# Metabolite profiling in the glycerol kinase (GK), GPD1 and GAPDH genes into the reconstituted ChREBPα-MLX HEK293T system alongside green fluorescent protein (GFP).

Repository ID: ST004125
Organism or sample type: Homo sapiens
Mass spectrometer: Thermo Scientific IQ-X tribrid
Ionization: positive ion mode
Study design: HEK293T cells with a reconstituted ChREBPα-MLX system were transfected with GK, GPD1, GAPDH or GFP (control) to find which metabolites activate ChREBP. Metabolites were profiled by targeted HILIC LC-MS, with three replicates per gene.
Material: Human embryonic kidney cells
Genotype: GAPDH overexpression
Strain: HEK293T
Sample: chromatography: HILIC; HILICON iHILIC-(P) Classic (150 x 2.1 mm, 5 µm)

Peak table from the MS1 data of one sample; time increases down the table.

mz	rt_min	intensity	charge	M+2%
336.895	8.56	1.0e5	-	-
418.205	8.56	8.9e4	-	-
173.021	8.56	7.9e4	-	-
137.046	8.56	7.0e4	-	-
180.087	8.56	4.6e4	-	-
287.034	8.56	4.1e4	-	-
248.088	8.58	4.4e5	1	-
279.048	8.58	2.7e5	-	-
261.120	8.58	1.3e5	-	-
414.885	8.58	8.8e4	-	-
150.055	8.58	8.2e4	-	-
482.138	8.58	7.5e4	-	-
244.093	8.58	6.9e4	-	-
133.061	8.58	5.6e4	-	-
745.914	8.58	3.9e4	-	-
231.062	8.58	3.8e4	-	-
210.076	8.58	3.8e4	-	-
179.064	8.58	3.2e4	-	-
102.128	8.61	3.2e5	-	-
450.020	8.61	3.0e5	1	-
198.098	8.61	2.7e5	-	-
305.081	8.61	2.6e5	1	-
645.961	8.61	1.4e5	1	-
762.104	8.61	9.6e4	-	-
107.008	8.61	9.2e4	-	-
639.073	8.61	8.1e4	-	-
451.241	8.61	7.9e4	-	-
107.011	8.61	7.3e4	-	-
454.034	8.61	7.1e4	-	-
613.160	8.61	7.0e4	-	-
631.978	8.61	6.4e4	-	-
611.104	8.61	6.2e4	-	-
357.057	8.61	6.2e4	-	-
149.064	8.61	6.1e4	-	-
373.031	8.61	5.6e4	-	-
287.070	8.61	5.3e4	-	-
466.997	8.61	4.2e4	-	-
567.971	8.61	4.1e4	-	-
135.065	8.61	3.7e4	-	-
348.071	8.63	2.6e5	1	-
142.027	8.63	2.5e5	-	-
233.042	8.63	1.6e5	-	-
393.145	8.63	1.5e5	1	-
132.066	8.63	1.4e5	-	-
311.091	8.63	8.2e4	-	-
203.053	8.63	4.7e4	-	-
147.079	8.63	4.4e4	-	-
893.023	8.63	3.9e4	-	-
120.068	8.63	3.6e4	-	-
569.056	8.63	3.3e4	-	-
323.091	8.66	2.1e5	-	-
170.058	8.66	2.0e5	-	-
437.135	8.66	1.2e5	-	-
356.102	8.66	9.9e4	-	-
97.029	8.66	7.5e4	-	-
506.015	8.66	5.6e4	-	-
547.984	8.66	5.3e4	-	-
877.046	8.66	4.6e4	-	-
204.051	8.66	4.2e4	-	-
74.060	8.68	3.7e5	-	-
413.117	8.68	3.4e5	-	-
465.994	8.68	3.3e5	-	-
202.071	8.68	3.2e5	1	-
247.094	8.68	2.6e5	1	-
349.118	8.68	2.5e5	1	-
291.119	8.68	2.0e5	-	-
376.136	8.68	1.2e5	-	-
639.125	8.68	1.2e5	-	-
182.081	8.68	9.5e4	-	-
247.167	8.68	8.8e4	-	-
173.092	8.68	8.4e4	-	-
230.066	8.68	7.2e4	-	-
179.049	8.68	6.6e4	-	-
127.050	8.68	6.5e4	-	-
346.021	8.68	6.4e4	-	-
358.074	8.68	5.5e4	-	-
310.097	8.68	5.4e4	-	-
164.074	8.68	5.2e4	-	-
468.018	8.68	4.9e4	-	-
220.118	8.68	4.7e4	-	-
323.110	8.68	4.4e4	-	-
203.007	8.68	4.3e4	-	-
251.070	8.68	3.9e4	-	-
224.128	8.68	3.9e4	-	-
213.016	8.68	3.7e4	-	-
334.082	8.68	3.7e4	-	-
142.086	8.68	3.5e4	-	-
116.143	8.68	3.3e4	-	-
129.066	8.71	4.3e5	1	-
187.072	8.71	1.0e5	-	-
132.071	8.71	9.1e4	-	-
141.066	8.71	4.9e4	-	-
463.096	8.71	4.2e4	-	-
228.117	8.71	4.2e4	-	-
200.092	8.71	3.6e4	-	-
142.948	8.71	3.5e4	-	-
170.045	8.71	3.3e4	-	-
324.060	8.73	2.4e5	-	-
228.113	8.73	1.1e5	-	-
290.146	8.73	1.0e5	-	-
112.051	8.73	7.2e4	-	-
219.098	8.73	7.0e4	-	-
419.106	8.73	6.4e4	-	-
138.066	8.73	3.9e4	-	-
116.075	8.73	3.5e4	-	-
123.964	8.73	3.3e4	-	-
348.141	8.76	1.2e5	-	-
228.110	8.76	8.1e4	-	-
319.162	8.76	5.6e4	-	-
287.053	8.76	3.9e4	-	-
116.075	8.76	3.7e4	-	-
465.184	8.76	3.3e4	-	-
127.039	8.79	4.3e4	-	-
379.129	8.81	5.6e5	1	-
385.128	8.81	5.1e5	1	-
277.104	8.81	3.8e5	-	-
233.113	8.81	2.0e5	-	-
145.050	8.81	2.0e5	-	-
367.118	8.81	1.5e5	-	-
283.019	8.81	9.2e4	-	-
298.994	8.81	9.1e4	-	-
338.085	8.81	8.8e4	-	-
261.038	8.81	7.9e4	-	-
99.044	8.81	6.8e4	-	-
278.064	8.81	6.8e4	-	-
260.053	8.81	6.6e4	-	-
166.073	8.81	5.3e4	-	-
319.073	8.81	5.1e4	-	-
748.299	8.81	4.6e4	-	-
461.200	8.81	3.3e4	-	-
264.040	8.84	3.6e5	-	-
109.029	8.84	2.5e5	-	-
264.102	8.84	2.2e5	1	-
207.006	8.84	6.3e4	-	-
869.688	8.84	6.0e4	-	-
941.660	8.84	5.7e4	3	-
238.094	8.84	5.4e4	-	-
263.054	8.84	4.6e4	-	-
372.134	8.84	4.0e4	-	-
370.119	8.84	3.9e4	-	-
101.107	8.84	3.5e4	-	-
220.082	8.84	3.4e4	-	-
354.124	8.86	3.6e5	1	-
322.107	8.86	3.3e5	-	-
304.162	8.86	2.1e5	1	-
941.910	8.86	1.9e5	-	-
941.826	8.86	1.5e5	-	-
942.245	8.86	1.2e5	-	-
942.162	8.86	9.5e4	-	-
941.743	8.86	9.5e4	3	-
869.611	8.86	7.0e4	-	-
173.056	8.86	6.6e4	-	-
351.124	8.86	5.8e4	-	-
869.456	8.86	5.4e4	-	-
305.135	8.86	5.4e4	-	-
450.166	8.86	5.3e4	-	-
941.576	8.86	4.7e4	-	-
369.135	8.86	4.5e4	-	-
508.172	8.86	3.5e4	-	-
250.094	8.89	3.3e5	1	-
134.045	8.89	1.4e5	-	-
912.165	8.89	1.3e5	1	-
468.122	8.89	8.3e4	-	-
296.117	8.89	3.7e4	-	-
170.093	8.89	3.6e4	-	-
338.077	8.92	3.8e5	-	-
223.062	8.92	3.4e5	-	-
223.065	8.92	2.7e5	-	-
184.049	8.92	1.5e5	-	-
223.092	8.92	1.2e5	-	-
451.168	8.92	9.1e4	-	-
394.092	8.92	6.6e4	-	-
218.125	8.92	4.6e4	-	-
190.053	8.92	4.5e4	-	-
173.038	8.92	4.4e4	-	-
99.785	8.92	3.3e4	-	-
160.043	8.94	5.7e5	1	-
178.053	8.94	3.6e5	1	-
175.054	8.94	3.3e5	-	-
88.022	8.94	2.6e5	-	-
224.073	8.94	2.6e5	-	-
176.038	8.94	2.1e5	-	-
262.140	8.94	1.2e5	-	-
561.198	8.94	1.1e5	-	-
177.069	8.94	8.6e4	-	-
445.143	8.94	6.6e4	-	-
278.995	8.94	5.9e4	-	-
129.048	8.94	5.5e4	-	-
136.043	8.94	5.5e4	-	-
110.071	8.94	5.2e4	-	-
194.048	8.94	5.0e4	-	-
163.054	8.94	4.7e4	-	-
869.765	8.94	4.4e4	-	-
158.027	8.94	3.8e4	-	-
161.027	8.94	3.7e4	-	-
88.039	8.94	3.7e4	-	-
276.156	8.97	2.5e5	-	-
250.051	8.97	2.0e5	-	-
232.141	8.97	1.5e5	-	-
221.060	8.97	7.7e4	-	-
